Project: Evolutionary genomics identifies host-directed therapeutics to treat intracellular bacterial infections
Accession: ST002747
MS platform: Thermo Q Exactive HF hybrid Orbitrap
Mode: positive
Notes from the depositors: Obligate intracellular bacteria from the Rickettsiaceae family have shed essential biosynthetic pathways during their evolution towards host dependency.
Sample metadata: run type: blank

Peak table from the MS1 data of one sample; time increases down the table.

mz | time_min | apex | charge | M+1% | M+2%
169.072 | 8.54 | 4.7e5 | - | - | -
156.071 | 8.54 | 4.2e5 | - | - | -
346.193 | 8.54 | 3.4e5 | - | - | -
368.175 | 8.54 | 3.1e5 | - | - | -
81.064 | 8.54 | 1.6e5 | - | - | -
168.066 | 8.54 | 1.4e5 | - | - | -
286.150 | 8.54 | 1.2e5 | - | - | -
170.079 | 8.54 | 1.2e5 | - | - | -
211.053 | 8.54 | 8.4e4 | - | - | -
98.060 | 8.54 | 8.1e4 | - | - | -
536.165 | 8.54 | 7.4e4 | - | - | -
103.131 | 8.54 | 6.8e4 | - | - | -
214.099 | 8.54 | 4.6e5 | - | - | -
214.148 | 8.54 | 1.9e5 | - | - | -
214.074 | 8.54 | 1.7e5 | - | - | -
197.168 | 8.54 | 1.4e5 | - | - | -
142.004 | 8.54 | 1.3e5 | - | - | -
168.123 | 8.54 | 9.8e4 | - | - | -
347.186 | 8.55 | 1.2e6 | 1 | 9 | 17
369.168 | 8.55 | 2.5e5 | - | - | -
346.180 | 8.55 | 2.0e5 | - | - | -
279.180 | 8.55 | 6.7e4 | - | - | -
324.198 | 8.56 | 5.0e5 | - | - | -
225.169 | 8.56 | 4.3e5 | - | - | -
159.030 | 8.56 | 1.7e5 | - | - | -
309.227 | 8.56 | 1.3e5 | - | - | -
60.075 | 8.56 | 7.0e4 | - | - | -
151.582 | 8.57 | 2.1e5 | - | - | -
60.064 | 8.57 | 1.5e5 | - | - | -
150.095 | 8.58 | 8.5e5 | - | - | -
107.086 | 8.58 | 7.1e5 | - | - | -
196.146 | 8.58 | 1.7e5 | - | - | -
98.984 | 8.58 | 1.5e5 | - | - | -
97.040 | 8.58 | 1.1e5 | - | - | -
75.100 | 8.58 | 9.6e4 | - | - | -
90.084 | 8.58 | 8.9e4 | - | - | -
133.069 | 8.58 | 6.9e5 | - | - | -
302.202 | 8.58 | 5.8e5 | - | - | -
86.057 | 8.58 | 3.8e5 | - | - | -
136.078 | 8.58 | 3.6e5 | - | - | -
105.096 | 8.58 | 3.0e5 | - | - | -
76.039 | 8.58 | 8.3e4 | - | - | -
214.102 | 8.59 | 4.7e5 | - | - | -
398.131 | 8.59 | 1.1e5 | - | - | -
232.114 | 8.59 | 1.0e5 | - | - | -
77.039 | 8.60 | 3.3e5 | - | - | -
507.220 | 8.60 | 3.1e5 | - | - | -
658.320 | 8.60 | 2.2e5 | - | - | -
175.087 | 8.60 | 1.2e5 | - | - | -
116.143 | 8.60 | 9.3e4 | - | - | -
571.213 | 8.60 | 8.9e4 | - | - | -
258.110 | 8.61 | 8.6e5 | - | - | -
198.124 | 8.61 | 3.0e5 | - | - | -
326.194 | 8.61 | 2.1e5 | - | - | -
352.125 | 8.61 | 2.0e5 | - | - | -
357.128 | 8.61 | 1.9e5 | - | - | -
510.228 | 8.61 | 1.1e5 | - | - | -
508.227 | 8.61 | 2.7e5 | - | - | -
347.172 | 8.63 | 6.5e5 | - | - | -
156.079 | 8.63 | 6.4e5 | - | - | -
157.063 | 8.63 | 4.9e5 | - | - | -
152.144 | 8.63 | 3.5e5 | - | - | -
420.113 | 8.63 | 2.5e5 | - | - | -
530.209 | 8.63 | 1.7e5 | - | - | -
680.302 | 8.63 | 1.4e5 | - | - | -
179.128 | 8.63 | 7.5e4 | - | - | -
294.228 | 8.63 | 6.5e4 | - | - | -
190.064 | 8.63 | 1.0e6 | - | - | -
88.076 | 8.63 | 8.7e5 | - | - | -
324.184 | 8.63 | 3.5e5 | - | - | -
356.120 | 8.63 | 2.0e5 | - | - | -
134.081 | 8.63 | 2.0e5 | - | - | -
529.202 | 8.63 | 1.5e5 | - | - | -
520.254 | 8.63 | 1.3e5 | - | - | -
371.316 | 8.63 | 1.3e5 | - | - | -
189.057 | 8.63 | 1.2e5 | - | - | -
195.065 | 8.63 | 1.1e5 | - | - | -
128.071 | 8.63 | 1.0e5 | - | - | -
106.050 | 8.64 | 6.4e5 | - | - | -
285.220 | 8.64 | 2.5e5 | - | - | -
488.100 | 8.64 | 1.2e5 | - | - | -
191.128 | 8.64 | 8.8e4 | - | - | -
117.102 | 8.64 | 7.3e4 | - | - | -
221.138 | 8.64 | 7.0e4 | - | - | -
155.073 | 8.64 | 6.8e4 | - | - | -
86.079 | 8.65 | 2.8e5 | - | - | -
369.154 | 8.65 | 1.5e5 | - | - | -
421.142 | 8.65 | 1.3e5 | - | - | -
314.088 | 8.65 | 1.2e5 | - | - | -
147.076 | 8.65 | 8.9e4 | - | - | -
344.035 | 8.65 | 8.1e4 | - | - | -
310.222 | 8.65 | 8.1e4 | - | - | -
381.110 | 8.65 | 7.4e4 | - | - | -
158.117 | 8.65 | 7.0e4 | - | - | -
108.062 | 8.65 | 5.4e5 | - | - | -
271.049 | 8.65 | 1.7e5 | - | - | -
315.018 | 8.65 | 1.6e5 | - | - | -
379.109 | 8.65 | 1.4e5 | - | - | -
313.081 | 8.65 | 1.4e5 | - | - | -
486.163 | 8.65 | 1.2e5 | - | - | -
151.097 | 8.65 | 1.2e5 | - | - | -
327.078 | 8.65 | 9.0e4 | - | - | -
158.096 | 8.65 | 7.1e4 | - | - | -
196.072 | 8.66 | 1.0e6 | 1 | 6 | -
91.058 | 8.66 | 9.5e5 | - | - | -
214.101 | 8.66 | 3.7e5 | - | - | -
196.178 | 8.66 | 2.2e5 | - | - | -
378.103 | 8.66 | 1.5e5 | - | - | -
293.031 | 8.66 | 1.1e5 | - | - | -
336.070 | 8.66 | 9.1e4 | - | - | -
365.118 | 8.66 | 7.4e4 | - | - | -
343.136 | 8.67 | 2.1e5 | - | - | -
270.042 | 8.67 | 1.5e5 | - | - | -
326.115 | 8.67 | 1.3e5 | - | - | -
400.085 | 8.67 | 1.1e5 | - | - | -
293.960 | 8.67 | 1.1e5 | - | - | -
225.169 | 8.67 | 9.6e4 | - | - | -
133.105 | 8.67 | 7.7e4 | - | - | -
77.039 | 8.67 | 2.4e5 | - | - | -
123.085 | 8.67 | 2.1e5 | - | - | -
420.332 | 8.67 | 8.5e4 | - | - | -
271.978 | 8.67 | 6.6e4 | - | - | -
153.033 | 8.68 | 7.9e5 | - | - | -
283.076 | 8.68 | 1.1e5 | - | - | -
208.994 | 8.68 | 8.5e4 | - | - | -
214.973 | 8.69 | 6.7e4 | - | - | -
181.988 | 8.69 | 6.6e4 | - | - | -
105.043 | 8.69 | 6.4e4 | - | - | -
213.090 | 8.70 | 3.5e5 | - | - | -
235.072 | 8.70 | 1.9e5 | - | - | -
277.910 | 8.70 | 1.2e5 | - | - | -
196.156 | 8.70 | 1.0e5 | - | - | -
229.191 | 8.70 | 1.0e5 | - | - | -
250.178 | 8.70 | 7.7e4 | - | - | -
145.097 | 8.70 | 7.5e4 | - | - | -
230.976 | 8.70 | 6.6e4 | - | - | -
207.986 | 8.70 | 6.4e4 | - | - | -
184.058 | 8.70 | 2.9e5 | - | - | -
142.948 | 8.70 | 9.9e4 | - | - | -
90.977 | 8.70 | 9.5e4 | - | - | -
162.907 | 8.70 | 7.7e4 | - | - | -
117.091 | 8.70 | 6.7e4 | - | - | -
107.967 | 8.71 | 1.5e5 | - | - | -
184.986 | 8.71 | 1.4e5 | - | - | -
141.959 | 8.71 | 8.9e4 | - | - | -
80.948 | 8.71 | 7.1e4 | - | - | -
269.166 | 8.71 | 6.8e4 | - | - | -
186.981 | 8.71 | 6.7e4 | - | - | -
214.070 | 8.72 | 9.7e4 | - | - | -
184.963 | 8.72 | 8.4e4 | - | - | -
86.057 | 8.72 | 4.6e5 | - | - | -
77.039 | 8.72 | 2.9e5 | - | - | -
214.146 | 8.72 | 1.7e5 | - | - | -
214.109 | 8.72 | 1.3e5 | - | - | -
368.264 | 8.72 | 6.9e4 | - | - | -
133.061 | 8.73 | 2.0e5 | - | - | -
155.043 | 8.73 | 7.5e4 | - | - | -
199.108 | 8.73 | 6.4e4 | - | - | -
196.119 | 8.74 | 9.6e4 | - | - | -
549.105 | 8.74 | 8.4e4 | - | - | -
120.066 | 8.74 | 6.4e4 | - | - | -
292.007 | 8.74 | 1.2e5 | - | - | -
208.154 | 8.74 | 7.3e4 | - | - | -
111.092 | 8.74 | 7.1e4 | - | - | -
89.076 | 8.75 | 9.9e5 | - | - | -
114.091 | 8.75 | 7.9e5 | - | - | -
112.112 | 8.75 | 4.3e5 | - | - | -
355.070 | 8.75 | 3.9e5 | - | - | -
107.086 | 8.75 | 3.4e5 | - | - | -
104.068 | 8.75 | 3.1e5 | - | - | -
136.062 | 8.75 | 2.9e5 | - | - | -
504.134 | 8.75 | 2.1e5 | - | - | -
505.142 | 8.75 | 2.0e5 | - | - | -
175.074 | 8.75 | 1.4e5 | - | - | -
72.044 | 8.75 | 1.3e5 | - | - | -
383.066 | 8.75 | 1.3e5 | - | - | -
527.122 | 8.75 | 1.1e5 | - | - | -
210.986 | 8.75 | 9.2e4 | - | - | -
170.093 | 8.75 | 9.1e4 | - | - | -
223.054 | 8.75 | 8.2e4 | - | - | -
194.037 | 8.75 | 7.9e4 | - | - | -
190.123 | 8.75 | 6.6e4 | - | - | -
229.057 | 8.75 | 6.6e4 | - | - | -
188.128 | 8.75 | 6.5e4 | - | - | -
85.051 | 8.76 | 8.1e5 | - | - | -
83.060 | 8.76 | 6.9e5 | - | - | -
345.115 | 8.76 | 6.6e5 | - | - | -
88.067 | 8.76 | 5.5e5 | - | - | -
174.095 | 8.76 | 3.4e5 | - | - | -
226.164 | 8.76 | 3.2e5 | - | - | -
134.053 | 8.76 | 3.1e5 | - | - | -
88.047 | 8.76 | 2.9e5 | - | - | -
323.133 | 8.76 | 2.4e5 | - | - | -
189.035 | 8.76 | 1.3e5 | - | - | -
347.128 | 8.76 | 1.2e5 | - | - | -
294.968 | 8.76 | 1.1e5 | - | - | -
60.056 | 8.76 | 8.8e4 | - | - | -
359.066 | 8.76 | 8.7e4 | - | - | -
197.056 | 8.76 | 7.7e4 | - | - | -
287.028 | 8.76 | 7.4e4 | - | - | -
